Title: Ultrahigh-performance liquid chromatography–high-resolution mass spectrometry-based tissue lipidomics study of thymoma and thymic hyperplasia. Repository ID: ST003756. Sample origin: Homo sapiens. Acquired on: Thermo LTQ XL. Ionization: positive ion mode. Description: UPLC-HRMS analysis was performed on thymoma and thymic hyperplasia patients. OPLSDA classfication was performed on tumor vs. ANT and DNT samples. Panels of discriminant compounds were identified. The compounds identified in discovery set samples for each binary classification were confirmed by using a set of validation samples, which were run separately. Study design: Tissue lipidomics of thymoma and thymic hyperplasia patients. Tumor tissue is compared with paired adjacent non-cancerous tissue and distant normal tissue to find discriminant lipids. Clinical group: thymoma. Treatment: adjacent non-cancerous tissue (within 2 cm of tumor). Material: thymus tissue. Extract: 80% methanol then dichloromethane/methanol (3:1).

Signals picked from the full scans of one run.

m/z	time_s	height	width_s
380.336	799	1.2e3	31
137.107	799	1.1e3	9
834.234	801	2.3e3	19
298.346	801	1.7e3	49
618.276	801	1.7e3	16
352.232	801	1.7e3	8
174.163	801	1.2e3	9
272.258	801	1.2e3	7
153.102	801	1.2e3	8
310.988	801	1.1e3	10
149.128	802	3.0e3	31
736.539	802	1.5e3	6
177.008	802	1.5e3	35
551.629	802	1.3e3	10
171.112	802	1.3e3	10
190.107	802	1.2e3	16
432.278	802	1.2e3	6
105.069	802	1.1e3	14
198.643	803	3.5e3	21
136.075	803	1.9e3	13
246.170	803	1.4e3	16
134.002	803	1.4e3	16
634.449	803	1.3e3	27
230.175	803	1.3e3	13
154.086	803	1.2e3	5
638.570	803	1.2e3	8
196.753	804	4.8e3	5
294.205	804	1.9e3	14
424.424	804	1.7e3	92
183.112	804	1.6e3	49
141.102	804	1.6e3	9
256.263	804	1.2e3	9
590.424	805	1.5e3	50
302.232	805	1.1e3	13
196.747	807	4.4e3	7
167.154	807	1.9e3	59
391.273	807	1.5e3	32
215.164	807	1.5e3	26
238.050	807	1.5e3	40
128.106	807	1.3e3	42
169.133	807	1.3e3	19
332.330	807	1.1e3	9
114.110	809	2.2e3	14
429.352	809	2.1e3	14
502.371	809	2.0e3	48
167.081	809	1.7e3	18
615.573	809	1.7e3	9
618.265	809	1.7e3	14
398.231	809	1.7e3	27
966.038	809	1.7e3	14
240.144	809	1.6e3	27
792.672	809	1.6e3	14
214.252	809	1.5e3	40
104.125	809	1.4e3	45
184.985	809	1.4e3	11
126.090	809	1.4e3	13
532.352	809	1.4e3	24
408.366	809	1.3e3	11
202.143	809	1.3e3	11
458.345	809	1.1e3	19
835.234	810	1.6e3	16
340.924	810	1.4e3	24
155.081	810	1.2e3	26
159.149	810	1.1e3	11
161.070	811	3.6e3	8
759.220	811	2.4e3	31
205.074	811	2.4e3	8
156.101	811	1.6e3	15
417.375	811	1.2e3	8
471.421	811	1.1e3	11
301.140	812	1.6e3	31
315.443	812	1.2e3	14
102.054	812	1.2e3	9
120.101	813	2.8e3	16
209.023	813	1.4e3	26
189.086	813	1.4e3	6
162.148	813	1.1e3	6
156.149	814	1.5e3	41
159.113	814	1.4e3	8
241.512	814	1.3e3	14
157.097	814	1.1e3	15
196.754	815	1.8e3	16
375.365	815	1.4e3	32
468.387	815	1.2e3	10
350.325	815	1.2e3	16
384.949	815	1.2e3	7
157.133	817	2.9e3	34
198.652	817	1.6e3	20
132.137	817	1.3e3	16
183.112	817	1.2e3	19
190.825	817	1.2e3	17
181.101	818	1.6e3	11
352.232	818	1.5e3	26
141.065	818	1.3e3	20
658.627	818	1.3e3	14
126.110	818	1.2e3	13
294.206	819	1.5e3	6
134.080	819	1.5e3	15
760.216	820	2.2e3	43
126.065	820	1.9e3	42
503.317	820	1.1e3	9
196.746	821	5.3e3	7
429.359	821	2.0e3	5
196.117	821	1.7e3	61
259.965	821	1.6e3	40
281.117	821	1.3e3	31
185.172	821	1.3e3	25
272.258	821	1.1e3	8
102.132	821	1.1e3	7
280.263	822	1.8e3	149
118.087	822	1.8e3	16
388.253	822	1.4e3	20
237.095	822	1.4e3	34
344.226	823	1.9e3	95
306.242	823	1.7e3	39
196.670	823	1.3e3	26
198.648	825	2.6e3	7
218.060	825	1.7e3	58
209.096	825	1.3e3	16
153.102	825	1.3e3	7
450.941	825	1.3e3	26
132.065	825	1.2e3	12
202.085	825	1.2e3	9
794.571	826	2.8e3	17
182.117	826	1.5e3	44
738.622	826	1.2e3	10
586.537	826	1.1e3	12
599.577	827	2.9e3	27
104.125	827	1.3e3	14
198.646	828	3.1e3	29
204.122	828	1.7e3	38
414.319	828	1.4e3	32
626.634	828	1.2e3	11
432.278	828	1.1e3	26
196.753	829	5.0e3	6
127.049	829	1.2e3	10
152.070	830	2.3e3	12
590.423	830	1.9e3	19
144.138	830	1.5e3	9
305.302	830	1.3e3	7
284.331	831	2.3e3	73
503.317	831	2.1e3	7
766.652	831	1.6e3	17
654.329	832	2.3e3	56
594.580	832	1.8e3	14
139.086	832	1.7e3	9
198.640	832	1.7e3	10
156.138	832	1.4e3	16
198.633	834	2.6e3	47
760.217	834	1.9e3	8
197.128	835	2.8e3	28
181.133	835	1.7e3	58
669.657	835	1.6e3	20
624.233	835	1.6e3	6
792.667	835	1.4e3	20
198.638	836	4.1e3	14
146.117	836	3.5e3	6
114.110	836	1.3e3	9
818.684	838	1.8e3	27
502.371	838	1.5e3	23
162.148	838	1.5e3	25
256.180	838	1.4e3	35
314.341	839	1.7e3	8
332.330	839	1.4e3	7
152.070	840	3.9e3	10
794.545	840	2.8e3	11
980.275	840	2.7e3	14
364.341	840	2.3e3	49
546.397	840	2.1e3	76
417.375	840	1.8e3	15
196.673	840	1.6e3	7
209.023	840	1.3e3	5
601.522	840	1.2e3	8
359.370	841	6.6e3	42
355.038	841	2.0e3	39
169.097	841	1.8e3	5
667.604	842	1.7e3	16
184.985	842	1.5e3	17
663.449	843	2.7e3	15
275.211	843	2.0e3	8
398.986	843	1.7e3	41
408.367	843	1.6e3	14
626.532	843	1.6e3	14
209.096	843	1.1e3	10
198.641	845	3.5e3	9
966.062	845	2.4e3	44
240.144	845	1.4e3	18
196.831	845	1.3e3	53
380.335	846	1.5e3	10
225.148	846	1.4e3	12
465.375	847	2.5e3	33
237.086	847	1.3e3	7
457.434	848	3.4e3	62
846.625	848	1.4e3	10
352.232	848	1.4e3	12
633.609	849	2.1e3	20
590.424	849	1.9e3	12
127.122	849	1.7e3	19
716.637	849	1.5e3	7
336.310	850	2.5e3	42
